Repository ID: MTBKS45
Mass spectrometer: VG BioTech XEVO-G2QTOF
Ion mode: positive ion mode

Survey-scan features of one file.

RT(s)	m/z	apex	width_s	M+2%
17	143.960	8.2e2	6	-
35	128.952	9.6e2	16	-
36	186.957	1.3e3	17	-
42	146.166	2.7e3	3	-
42	81.522	1.0e3	1	-
43	143.998	1.6e3	4	-
43	444.877	2.2e3	3	-
43	428.899	1.1e3	2	-
43	328.899	6.9e3	3	16
43	573.839	1.1e3	2	-
43	214.918	2.5e4	3	-
43	201.975	3.0e3	3	-
43	183.965	1.6e3	2	-
43	167.013	1.2e3	4	-
43	126.990	1.0e3	3	-
43	557.862	1.0e3	1	-
43	132.999	2.6e3	4	-
43	588.815	2.3e3	2	24
43	240.969	1.1e3	3	-
44	182.963	4.4e3	3	-
44	312.921	2.6e3	3	-
44	129.021	2.6e3	4	-
44	224.991	2.5e3	3	-
44	225.988	2.4e3	3	-
44	426.902	1.9e3	3	-
44	218.911	1.4e3	3	-
44	198.941	2.2e4	3	22
44	125.987	2.1e4	4	-
44	128.020	1.1e4	4	-
44	151.036	5.7e3	4	-
44	442.879	5.5e3	3	-
44	474.834	2.8e3	3	-
44	86.994	1.8e3	4	-
44	459.859	1.7e3	3	-
44	398.906	1.6e3	2	-
44	61.008	7.7e2	3	-
44	216.951	1.0e4	4	18
44	223.990	7.4e3	3	-
44	239.968	5.2e3	3	-
44	130.966	3.8e3	4	-
44	572.837	3.2e3	3	-
44	232.929	3.2e3	3	-
44	255.944	2.0e3	3	-
44	184.961	1.5e3	3	-
44	152.038	1.3e3	4	-
44	102.035	1.1e3	5	-
44	558.856	1.0e3	2	-
44	427.903	9.9e2	2	-
44	105.004	9.8e2	3	-
44	330.933	8.6e2	2	-
44	686.818	8.5e2	2	-
44	110.009	3.2e4	4	-
44	200.974	9.4e3	3	-
44	112.007	5.8e3	4	-
44	202.972	3.3e3	3	-
44	556.859	2.2e3	2	-
44	130.018	2.0e3	4	-
44	460.855	1.8e3	2	-
44	153.034	1.1e3	3	-
44	313.922	1.1e3	3	-
44	314.920	1.0e3	2	-
44	84.961	9.4e3	4	-
44	344.876	5.4e3	3	-
44	114.988	2.9e3	4	-
44	443.880	2.1e3	3	-
44	574.836	1.5e3	2	-
44	148.977	1.2e3	3	-
44	102.971	1.2e3	3	-
44	218.984	9.7e2	3	-
44	68.982	7.7e2	1	-
44	458.857	7.0e3	3	-
44	111.011	6.4e3	4	-
44	702.796	8.3e2	2	-
44	81.521	1.6e3	3	-
44	132.133	1.1e3	1	-
44	241.965	1.0e3	3	-
44	284.925	9.7e2	3	-
44	414.882	1.4e3	3	52
45	156.015	1.2e3	4	-
45	572.841	1.7e3	1	-
45	131.130	1.3e4	2	-
45	114.103	5.6e3	2	-
46	130.086	7.6e2	1	-
47	534.790	8.2e2	1	-
47	320.868	5.3e3	1	32
47	550.761	9.9e2	1	-
47	336.844	7.0e3	2	26
47	236.905	1.4e3	1	-
47	504.767	1.3e3	3	-
47	420.806	9.1e2	3	-
47	488.790	9.7e2	3	-
48	156.078	9.3e2	2	-
48	544.730	2.5e3	2	-
48	626.694	1.1e3	1	30
48	124.923	2.8e3	2	-
48	444.794	8.5e2	2	-
48	206.886	2.3e4	2	23
48	290.848	2.3e4	2	-
48	122.925	1.7e4	2	-
48	292.846	7.0e3	2	-
48	190.912	1.7e3	2	-
48	610.718	8.8e2	1	-
48	542.731	4.9e3	2	-
48	374.810	1.2e3	2	-
48	458.770	5.2e3	2	-
48	460.769	2.5e3	2	19
48	442.796	2.2e3	2	-
48	526.758	2.2e3	2	46
48	274.874	3.5e3	2	-
48	294.843	1.2e3	1	-
48	358.834	1.0e3	2	-
48	291.851	1.0e3	2	-
48	189.160	2.0e3	2	-
48	276.872	9.7e2	2	-
49	231.989	1.7e3	3	-
49	156.077	1.6e3	3	-
49	175.119	1.6e3	3	-
50	125.987	7.6e2	2	-
50	208.973	2.2e3	2	-
50	181.962	1.7e3	2	-
50	110.009	1.0e3	3	-
50	104.108	7.3e3	5	-
50	141.959	9.8e2	3	16
51	151.039	1.2e3	2	-
51	265.022	1.1e3	2	-
51	219.025	1.2e3	1	-
51	222.989	1.9e3	2	-
51	106.051	1.0e3	2	-
51	133.061	2.2e3	3	-
51	381.079	3.0e3	4	-
52	134.045	1.3e3	3	-
52	185.033	1.1e3	2	-
52	147.077	7.8e3	2	-
52	277.140	1.1e3	2	-
52	74.060	9.4e2	1	-
52	130.050	2.6e4	3	-
52	132.066	9.6e2	2	-
53	120.066	6.7e3	3	-
53	296.066	2.7e4	2	-
53	553.169	3.6e3	1	12
53	236.993	2.0e3	2	10
53	277.084	1.4e3	2	-
53	84.045	2.8e3	3	-
53	280.092	1.8e3	2	-
53	515.213	1.1e3	2	-
53	131.053	1.9e3	3	-
53	277.138	8.3e2	1	-
53	258.110	3.9e4	2	-
53	102.056	4.5e3	2	-
53	298.065	2.7e3	2	-
53	203.053	9.9e2	4	-
53	148.061	2.2e4	2	-
53	279.048	1.1e3	2	-
53	200.045	9.0e2	2	-
53	335.074	2.4e3	3	-
53	249.039	1.4e3	2	-
53	238.564	1.3e3	2	-
54	259.114	4.2e3	2	-
54	373.029	1.7e3	2	-
54	219.027	1.5e3	3	-
55	285.013	7.8e2	1	-
55	173.022	9.9e2	2	-
56	247.058	1.6e3	2	-
56	255.110	9.1e2	1	-
57	455.115	6.3e3	2	14
57	532.223	5.6e3	2	7
58	116.071	2.6e5	2	1
58	70.066	1.0e4	2	-
58	231.135	8.5e2	1	-
58	381.079	1.5e4	5	11
58	144.066	9.3e2	1	-
59	458.186	1.5e4	2	-
59	162.076	2.9e3	2	-
59	704.212	7.8e2	2	-
59	459.189	3.1e3	2	-
59	620.239	2.8e3	2	-
59	362.099	7.8e2	1	-
59	163.061	2.0e3	3	-
59	148.061	1.4e3	4	-
59	85.029	3.8e3	3	-
59	69.034	9.5e2	2	-
59	145.050	5.1e3	3	-
59	271.080	8.8e2	1	-
60	127.039	9.6e3	3	2
60	358.096	1.0e3	1	-
60	738.149	1.0e3	2	-
60	244.093	8.0e2	2	-
60	325.113	5.3e3	3	-
60	97.029	2.1e3	3	-
60	289.093	1.8e3	2	-
60	109.029	1.4e3	3	-
60	541.137	8.4e2	1	-
60	343.124	1.6e3	2	-
60	99.045	1.1e3	2	-
60	370.082	7.6e2	2	-
60	271.082	1.1e3	2	-
60	196.046	2.1e3	2	-
60	543.132	1.6e3	3	-
60	358.099	1.1e3	1	-
60	533.155	1.0e3	3	-
